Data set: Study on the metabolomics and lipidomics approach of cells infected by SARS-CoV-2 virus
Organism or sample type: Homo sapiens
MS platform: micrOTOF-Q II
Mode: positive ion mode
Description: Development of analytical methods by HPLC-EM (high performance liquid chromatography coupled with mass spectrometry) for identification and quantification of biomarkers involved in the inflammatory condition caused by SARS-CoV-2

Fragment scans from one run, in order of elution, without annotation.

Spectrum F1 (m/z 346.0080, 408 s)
# m/z (Th)	abundance
97.0728	397
98.0734	60
99.0879	105
101.9631	62
110.0674	85
111.0885	270
112.1004	999
113.1117	55
114.9255	85
115.9808	69
116.9610	67
120.0811	70
125.9892	62
130.9643	72
133.9980	74
137.9926	62
151.9610	69
243.0344	72
258.0312	268
302.0204	999
303.0186	72
304.0229	104

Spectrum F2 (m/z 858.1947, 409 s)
# m/z (Th)	abundance
110.0804	945
119.0433	456
120.0833	999
272.1556	576
280.1718	586
293.2157	413
300.1893	423
356.7390	434
370.2517	391
381.0388	543
382.2235	445
395.1783	413
398.2515	413
436.2284	662
471.1703	445
500.2533	532
589.2322	706
613.9583	532
634.2269	597
665.2988	478
779.3606	434
818.5782	565

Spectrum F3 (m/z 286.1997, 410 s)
# m/z (Th)	abundance
95.0614	84
100.0804	152
113.0586	108
117.0522	91
125.0903	165
284.2870	118
286.1996	999

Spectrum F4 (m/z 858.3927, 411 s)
# m/z (Th)	abundance
63.9811	606
88.0321	350
120.0757	999
121.0805	341
129.1004	316
292.0907	359
296.1761	273
311.1563	282
326.1036	376
382.1981	700
417.2359	273
432.1364	359
476.2363	282
521.9590	350
582.3171	410
607.2088	350
611.2832	410
648.3353	290
675.8504	341
742.4249	290
781.4149	307
841.9490	529

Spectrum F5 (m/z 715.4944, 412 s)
# m/z (Th)	abundance
102.0498	181
110.0686	324
119.0462	158
120.0780	999
129.1017	156
136.0791	135
272.1509	109
284.0835	112
295.1724	171
300.1402	90
301.1291	104
315.1575	99
355.1335	106
357.1843	90
381.1545	133
382.2017	145
435.2052	101
496.1823	129
518.1774	120
553.8307	91
668.9928	129
670.0065	99

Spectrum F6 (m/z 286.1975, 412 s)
# m/z (Th)	abundance
53.0786	82
97.0499	26
124.0917	154
125.0886	47
128.0564	96
144.0784	149
193.0895	93
207.0842	114
261.8786	17
286.1950	999

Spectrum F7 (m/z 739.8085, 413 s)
# m/z (Th)	abundance
110.0687	774
120.0782	361
121.0786	174
129.1001	999
136.0732	284
137.0763	192
272.1575	402
287.1510	159
294.1001	197
306.1844	184
312.1840	149
315.1314	161
327.1281	164
343.1895	215
366.1862	156
377.1810	154
381.1300	149
426.1996	164
451.2505	156
499.4213	236
538.2869	548
594.3270	161

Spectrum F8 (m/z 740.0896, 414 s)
# m/z (Th)	abundance
101.0671	448
110.0660	655
120.0762	999
129.0943	994
274.1462	382
291.1681	377
298.1171	377
306.1753	399
322.1681	519
326.1650	475
338.1908	322
339.1993	535
341.1988	322
346.1922	344
354.1619	382
407.1679	322
451.2544	524
458.1790	333
493.2606	339
538.3035	710
690.9943	442
738.0217	328

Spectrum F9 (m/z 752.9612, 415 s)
# m/z (Th)	abundance
110.0734	518
114.0461	562
120.0814	999
129.0561	531
136.0894	281
182.0868	337
266.1194	319
293.0945	837
314.1719	300
315.0748	450
328.1468	362
342.0970	331
368.2283	325
372.1212	343
381.2057	325
422.7378	381
431.2339	343
479.1412	287
496.1743	368
497.2415	300
559.9868	300
598.4474	306

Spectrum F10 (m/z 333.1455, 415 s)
# m/z (Th)	abundance
104.0019	145
105.0553	156
106.0032	128
108.0789	366
110.0690	187
115.0490	111
117.0633	169
118.0595	283
130.0632	176
138.0574	259
146.0607	131
147.0660	128
148.1019	111
269.1195	277
273.1118	183
275.1153	121
277.1063	128
291.1303	156
297.1147	404
315.1321	183
317.0385	152
333.1465	999

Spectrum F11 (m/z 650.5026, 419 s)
# m/z (Th)	abundance
103.0411	352
110.0715	719
120.0802	999
143.0713	464
229.1217	376
265.1001	456
288.1374	328
293.0901	384
295.2045	471
302.0205	320
313.1302	384
323.1161	360
332.1476	392
338.6672	488
347.0005	392
363.1306	400
373.2187	368
384.9603	368
399.2083	328
420.6971	328
587.7082	328
631.1864	368

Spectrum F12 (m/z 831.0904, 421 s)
# m/z (Th)	abundance
131.1227	265
136.0600	359
195.1247	316
293.1048	999
326.1807	273
354.1624	265
368.0246	316
378.8643	341
379.2117	273
392.2176	324
393.2460	290
433.9494	282
439.2159	316
487.2275	367
489.0591	333
489.4817	299
492.3058	316
540.1912	333
690.0880	307
693.3839	367
734.9507	393
746.4082	384

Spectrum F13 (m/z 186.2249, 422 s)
# m/z (Th)	abundance
128.1443	100
130.1567	999
131.1604	110
186.2220	194

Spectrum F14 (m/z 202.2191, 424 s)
# m/z (Th)	abundance
98.0905	133
100.1090	653
101.9972	231
102.0891	195
112.0683	89
129.1537	191
142.0596	138
142.1634	999
143.1600	244
144.8337	53
184.2002	102

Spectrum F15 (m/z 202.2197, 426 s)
# m/z (Th)	abundance
98.9432	46
100.1075	760
128.1438	38
142.1627	999
143.1652	205
202.2219	46

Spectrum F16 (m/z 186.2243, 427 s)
# m/z (Th)	abundance
128.1451	73
130.1576	999
131.1633	118
186.2252	202

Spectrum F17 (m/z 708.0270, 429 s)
# m/z (Th)	abundance
98.0793	74
114.0564	90
177.0331	78
293.0923	113
302.0234	127
315.0207	78
334.9442	71
346.0095	149
568.4416	81
573.0231	196
603.0337	203
605.0353	69
613.4140	69
645.0047	144
646.0190	88
647.0193	999
648.0120	443
649.0292	69
691.0080	595
691.9973	303
693.0132	155
706.4739	118

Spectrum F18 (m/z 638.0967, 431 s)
# m/z (Th)	abundance
114.0557	53
132.0620	141
134.0441	31
160.0527	43
293.0993	999
294.0964	133
295.1155	30
633.9897	34

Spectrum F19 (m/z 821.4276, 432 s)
# m/z (Th)	abundance
112.0828	606
129.0943	585
142.1216	606
228.0912	616
280.1586	797
288.2047	531
290.1465	680
296.1719	489
297.1994	489
306.1494	797
316.1612	627
325.1852	574
357.7140	999
366.1834	531
427.2289	510
588.2237	563
596.4965	510
686.9483	616
691.0182	691
714.8865	829
715.3774	776
798.4192	829

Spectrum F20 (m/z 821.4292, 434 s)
# m/z (Th)	abundance
103.0537	466
110.0674	392
120.0752	288
131.1207	276
271.1685	294
282.1768	282
313.1305	319
323.1328	319
326.2058	294
345.9877	300
349.1456	276
385.2070	307
396.2197	355
425.3357	276
487.9385	300
538.2842	417
540.3165	355
691.0089	355
714.3549	999
715.3674	466
765.4062	349
821.4315	337

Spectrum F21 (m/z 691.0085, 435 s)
# m/z (Th)	abundance
97.0791	132
130.0978	160
143.1236	150
302.9718	153
345.0491	143
346.0290	191
347.0080	129
361.2159	132
368.0068	226
385.9907	150
428.1359	153
498.2983	132
505.2061	167
542.2485	132
562.0796	171
573.0515	171
585.0021	143
603.0293	240
604.0333	139
647.0271	999
648.0249	407
654.0861	146

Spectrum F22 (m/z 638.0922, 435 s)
# m/z (Th)	abundance
132.0650	150
293.0964	999
294.0911	111
346.0023	45

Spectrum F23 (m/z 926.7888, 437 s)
# m/z (Th)	abundance
120.0755	545
265.2010	272
284.1194	394
293.1005	865
316.1305	501
324.1480	359
352.2232	281
367.2124	311
370.2343	320
423.2182	277
435.8564	268
454.2552	307
474.2698	264
513.2755	329
563.3100	333
573.3102	251
583.3212	277
597.2504	238
638.0892	999
700.3976	294
720.3482	298
779.8925	294

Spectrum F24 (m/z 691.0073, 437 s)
# m/z (Th)	abundance
102.0478	178
110.0598	224
111.0830	262
116.9876	216
120.0776	284
277.1306	178
293.1192	237
302.0056	275
315.0799	199
315.2120	216
346.0019	555
347.0049	339
369.0194	178
385.9450	182
515.2996	174
603.0601	322
604.0387	212
627.8937	174
647.0115	999
647.2134	233
648.0139	576
689.0624	224

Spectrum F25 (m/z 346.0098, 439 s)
# m/z (Th)	abundance
97.0721	434
99.1019	54
100.0948	69
104.9787	74
111.0855	136
111.9895	58
112.0991	957
114.9201	66
115.9548	73
127.9739	112
129.0237	77
146.9501	54
147.9841	65
161.0225	58
258.0241	204
259.0314	109
271.1923	70
300.0095	90
302.0195	999
303.0269	107
327.2752	58
344.2611	66

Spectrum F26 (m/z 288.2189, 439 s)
# m/z (Th)	abundance
98.9998	333
286.1041	999

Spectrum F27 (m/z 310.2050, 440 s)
# m/z (Th)	abundance
99.0403	999
110.0421	274
116.0514	235
241.1088	568
251.1057	607
252.1297	568
259.1589	823
294.2009	901

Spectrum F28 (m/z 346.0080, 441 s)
# m/z (Th)	abundance
90.9369	68
95.0625	68
97.0734	458
99.0857	254
99.9453	80
101.9610	161
111.0890	381
111.9677	116
112.0982	999
113.1113	112
116.9853	78
132.9457	114
134.9925	78
161.9790	72
242.9976	72
258.0254	486
259.0347	116
289.8871	68
300.0331	81
302.0154	953
303.0188	222
308.8731	81

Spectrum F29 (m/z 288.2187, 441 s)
# m/z (Th)	abundance
117.0560	407
220.1054	888
240.2270	999

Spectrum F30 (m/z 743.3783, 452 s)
# m/z (Th)	abundance
120.0754	999
280.1619	359
295.1667	650
306.1273	291
315.0788	343
325.1856	739
346.0034	307
351.1732	270
382.1903	317
384.2177	260
419.2104	468
426.2361	291
479.7525	286
529.2639	323
564.2249	416
582.8195	307
587.3225	437
587.7927	343
610.3793	448
647.0015	270
690.9960	765
740.4057	338

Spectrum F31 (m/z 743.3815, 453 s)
# m/z (Th)	abundance
103.0493	402
120.0767	999
129.1030	329
295.1675	530
297.1818	469
325.1733	904
327.1553	480
347.0246	424
382.2013	725
400.1364	447
426.2453	642
480.2784	324
489.7321	312
525.2940	407
529.2557	407
539.3254	363
545.7873	413
554.3157	312
647.0290	876
690.9945	837
711.3772	380
740.3739	385

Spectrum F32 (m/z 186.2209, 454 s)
# m/z (Th)	abundance
100.0559	162
128.1273	274
130.1573	999
186.2241	518

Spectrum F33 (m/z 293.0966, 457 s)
# m/z (Th)	abundance
101.0466	271
102.0515	193
105.9586	102
114.0508	795
116.9976	223
132.0621	999
133.0832	277
133.9690	229
142.0507	307
156.1651	84
160.0541	638
247.1119	193
284.0070	211
293.1000	572

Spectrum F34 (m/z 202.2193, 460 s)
# m/z (Th)	abundance
100.1078	694
142.0774	34
142.1534	999
143.1641	295

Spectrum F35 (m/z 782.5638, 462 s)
# m/z (Th)	abundance
104.1012	81
124.9952	150
184.0745	98
315.0818	105
346.0164	89
374.2063	109
388.2896	70
490.0248	65
498.2089	74
499.0629	85
522.2664	76
533.2329	118
548.2177	76
588.1967	79
605.7982	85
642.5690	74
656.8406	124
689.3696	68
735.2764	79
740.2698	72
745.9450	81
782.5736	999

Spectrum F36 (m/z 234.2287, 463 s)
# m/z (Th)	abundance
91.0490	168
95.0503	187
97.0593	137
106.0633	999
107.0676	156
117.1083	78
121.0937	137
132.0614	168
133.0743	242
134.0940	293
148.1111	121
153.0773	129

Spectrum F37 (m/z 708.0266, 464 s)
# m/z (Th)	abundance
120.0767	125
131.9648	79
293.0837	75
302.0198	87
303.0226	190
304.0417	82
327.1490	73
346.0134	282
347.0042	190
350.9558	75
478.2340	73
516.0010	76
579.5765	86
603.0376	188
639.5759	70
645.0162	142
647.0304	999
648.0120	274
649.0120	73
654.7891	70
691.0125	639
692.0199	233

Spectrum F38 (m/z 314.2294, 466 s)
# m/z (Th)	abundance
85.0223	62
105.0692	79
107.0735	59
116.0949	18
145.1166	47
174.8829	21
212.1991	58
215.1065	39
255.1494	64
268.9457	12
269.1219	115
270.0964	39
279.1116	46
285.1748	51
287.1339	82
297.1167	83
298.0956	57
298.2012	51
306.3238	12
312.3156	76
314.2314	999

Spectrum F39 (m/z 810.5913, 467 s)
# m/z (Th)	abundance
110.0685	999
115.0973	479
120.0784	999
121.0860	500
129.0938	500
154.0479	437
255.1359	437
274.1930	479
302.0177	437
339.1991	604
346.0279	500
394.1446	562
427.2405	458
430.1890	531
493.2408	500
509.7395	458
524.7789	479
526.3362	926
584.3052	552
612.3835	437
699.3728	510
758.3459	479

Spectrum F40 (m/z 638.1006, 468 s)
# m/z (Th)	abundance
102.0522	56
132.0634	115
241.2206	33
292.7459	31
293.0946	999
294.1051	123
296.1033	49
333.1438	36
557.0369	34

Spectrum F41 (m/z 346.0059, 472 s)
# m/z (Th)	abundance
95.0617	134
97.0703	371
98.0858	84
99.0863	211
101.9586	110
102.9477	61
111.0910	298
111.9856	60
112.0999	650
113.0056	55
115.0105	58
115.9882	70
129.9517	63
133.9832	50
145.9908	162
174.0026	51
258.0292	339
275.1129	55
302.0132	999
303.0213	157
313.2134	196
346.0059	178

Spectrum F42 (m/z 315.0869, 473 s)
# m/z (Th)	abundance
94.0560	57
121.0295	68
130.1131	48
255.1549	30
256.1984	24
259.1925	48
271.1557	41
272.1173	42
273.1821	56
277.1640	60
279.1049	53
287.1323	45
288.1215	40
289.0554	53
297.1102	38
298.2739	34
299.1032	117
299.7899	19
301.1262	44
313.0971	61
313.2288	33
315.0916	999

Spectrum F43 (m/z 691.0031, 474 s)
# m/z (Th)	abundance
107.0775	189
110.0614	176
129.0921	164
132.0581	437
270.9396	210
303.0430	206
320.1641	155
331.0691	185
347.2264	160
348.1639	180
473.1584	168
588.0834	189
591.3628	243
600.8796	164
601.0441	176
603.0319	470
645.1362	193
646.0110	269
647.0306	999
648.0316	248
649.0052	231
677.0330	164

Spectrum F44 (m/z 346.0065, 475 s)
# m/z (Th)	abundance
95.0588	74
97.0692	100
97.9561	59
98.0765	64
99.0827	42
100.0872	46
111.0991	122
112.0942	404
113.1030	121
115.9750	85
116.9806	72
126.9349	40
128.0623	39
130.9640	67
131.9855	42
148.9735	52
172.0310	47
174.0186	38
258.0267	171
302.0223	999
303.0309	145
304.0408	52

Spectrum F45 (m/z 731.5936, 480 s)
# m/z (Th)	abundance
95.0454	65
104.1023	181
112.0943	194
120.0831	67
121.0777	78
124.9995	77
184.0721	132
302.0102	156
344.0114	155
346.0061	999
347.0110	216
397.1120	65
413.7651	78
632.1240	84
671.0183	78
680.0236	68
684.9756	106
690.9757	103
712.9976	185
713.9911	119
729.5563	130
731.6044	579

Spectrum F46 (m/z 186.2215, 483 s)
# m/z (Th)	abundance
99.0559	110
130.1567	999
131.1565	202
145.1447	74

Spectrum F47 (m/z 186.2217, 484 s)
# m/z (Th)	abundance
110.8532	59
115.0592	81
128.1349	125
129.8976	107
130.0893	48
130.1575	999
131.1689	192

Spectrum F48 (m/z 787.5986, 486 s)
# m/z (Th)	abundance
104.0977	131
110.0667	128
112.0170	131
125.0024	152
270.1002	152
320.2316	118
326.0017	146
389.9733	109
439.2265	121
464.2831	112
486.7546	121
504.7576	176
531.1747	131
549.9070	109
603.0366	203
646.9971	118
653.7841	125
675.0529	121
692.0196	155
722.8073	115
730.9624	121
787.5986	999

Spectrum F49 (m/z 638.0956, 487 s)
# m/z (Th)	abundance
95.0876	46
114.0535	202
116.0629	59
132.0635	134
160.0675	62
243.2034	44
253.1776	44
293.1009	999
294.0976	260
295.1011	49
321.1431	38
325.2496	46
345.1329	38
345.9948	46
347.0374	38
349.0118	52
368.0139	46
428.2661	47
565.1124	42
577.9273	57
627.8450	46
635.3907	99

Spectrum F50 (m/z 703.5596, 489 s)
# m/z (Th)	abundance
86.0912	226
98.9726	276
113.1070	251
124.9961	693
279.0664	447
346.0101	331
359.2542	211
383.9866	211
405.2115	296
425.3130	206
457.1190	206
539.4247	211
570.2997	216
643.0419	281
644.2757	211
645.0225	542
646.0218	316
647.0098	883
689.0152	296
690.9941	532
700.4537	321
703.5552	999

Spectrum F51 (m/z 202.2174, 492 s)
# m/z (Th)	abundance
96.9346	135
100.1128	313
101.8825	83
107.0752	147
142.1563	999
143.1499	127

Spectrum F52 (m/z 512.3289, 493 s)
# m/z (Th)	abundance
104.1042	150
105.0624	49
105.1287	62
119.0705	45
124.9905	56
258.0096	39
264.9784	39
286.2614	57
302.0247	98
305.0935	67
312.2112	57
317.1147	61
338.2548	40
346.0053	57
346.0552	59
352.1226	44
424.1441	58
447.1507	54
494.3222	193
495.2175	54
510.3841	43
512.3361	999

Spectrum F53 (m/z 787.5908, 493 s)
# m/z (Th)	abundance
87.0956	99
104.0992	94
105.1041	132
118.0749	111
184.0709	96
315.0571	123
347.0185	106
413.9904	106
416.0383	99
450.9850	101
506.3364	108
528.2738	101
559.3546	116
562.3329	91
563.9732	128
647.0165	135
648.0540	96
690.9973	282
728.4071	94
752.1263	130
780.8668	89
787.5952	999

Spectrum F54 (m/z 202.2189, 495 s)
# m/z (Th)	abundance
100.1098	999
100.9867	100
142.1544	233
143.0077	111

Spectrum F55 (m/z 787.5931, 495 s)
# m/z (Th)	abundance
124.9945	154
141.1007	86
184.0783	76
240.1417	56
292.1618	58
355.1899	60
362.9576	56
365.3327	56
366.1449	86
383.2996	64
390.2413	60
390.9870	82
400.9391	68
496.3512	54
517.3299	76
520.9856	66
637.4767	72
681.5007	68
690.9954	114
711.2523	98
728.0004	54
787.6016	999

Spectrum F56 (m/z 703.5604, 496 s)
# m/z (Th)	abundance
67.9019	84
105.0643	108
124.9943	388
132.9468	88
136.0646	100
257.0901	80
294.0834	92
302.0107	125
324.0078	74
343.0453	76
364.9813	74
389.9715	94
442.9926	78
566.3649	76
583.2993	88
603.0175	78
645.0182	166
646.0520	104
647.0193	217
652.0756	98
691.0063	139
703.5699	999

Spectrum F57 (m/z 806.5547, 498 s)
# m/z (Th)	abundance
105.1098	202
110.0731	128
120.1045	145
123.1221	131
125.0018	336
131.1156	111
184.0695	400
209.7766	114
259.0314	151
327.1933	114
383.9622	178
397.1691	111
550.2883	148
550.4350	118
556.9524	114
607.4086	124
639.3494	168
649.0118	138
683.9028	178
692.0164	121
770.0933	128
806.5624	999

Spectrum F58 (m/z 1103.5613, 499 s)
# m/z (Th)	abundance
184.0723	195
300.1236	188
362.9391	160
393.2220	160
396.0360	171
529.0760	789
625.0100	188
704.2066	171
712.9739	195
758.5746	999
759.5624	658
760.5713	797
760.8857	171
762.5673	231
780.5452	302
783.5535	224
811.6135	274
863.2003	188
981.1867	412
1019.5562	231
1099.7894	203
1103.5665	739

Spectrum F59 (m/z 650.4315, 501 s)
# m/z (Th)	abundance
104.1066	49
124.9918	51
184.0720	39
299.1369	66
301.1135	40
302.0105	37
304.0926	57
316.1400	38
340.0599	43
340.2736	44
403.1675	50
429.3160	44
457.9841	45
477.3611	45
479.1888	36
482.2791	36
483.2563	36
493.9652	42
512.2004	37
526.1148	47
616.2585	72
650.4297	999

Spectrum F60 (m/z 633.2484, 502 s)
# m/z (Th)	abundance
109.0918	58
184.0730	53
271.0979	73
287.1317	67
291.2054	53
293.0935	82
297.1229	127
299.1346	363
301.1313	113
311.9441	75
346.0105	75
381.9581	51
404.2480	63
424.9535	53
427.1610	57
429.1597	68
500.2233	57
515.2228	73
518.3602	58
589.8942	67
599.2324	108
633.2550	999

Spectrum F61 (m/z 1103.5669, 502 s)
# m/z (Th)	abundance
121.0284	110
285.0669	125
315.0774	132
337.1517	105
479.3322	101
527.0668	121
529.0760	494
530.0773	105
576.4723	143
603.5280	94
605.5562	140
648.0450	97
758.5648	999
759.5901	246
759.7859	134
760.5676	551
761.5873	419
768.5600	110
777.2109	99
811.6016	125
859.2489	112
1103.5703	707

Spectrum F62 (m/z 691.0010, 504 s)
# m/z (Th)	abundance
98.9774	247
112.1265	263
125.0117	302
270.9506	203
279.1167	208
291.2107	274
302.0291	423
320.2213	208
332.9490	220
344.2925	247
346.0042	999
389.9905	214
415.1702	351
470.0634	230
592.2996	214
594.3501	313
603.0222	346
627.7477	269
645.9570	225
647.0282	922
648.0176	313
690.9968	236

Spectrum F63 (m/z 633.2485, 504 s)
# m/z (Th)	abundance
124.9877	63
134.0881	75
165.0564	61
253.1083	65
255.1245	92
273.1386	92
283.1302	75
293.0889	65
299.1381	207
300.1482	80
303.1227	70
315.1393	121
325.0996	63
345.9978	156
353.1339	70
365.3161	76
383.3810	68
384.3206	68
506.0003	63
561.3506	83
618.0095	68
633.2561	999
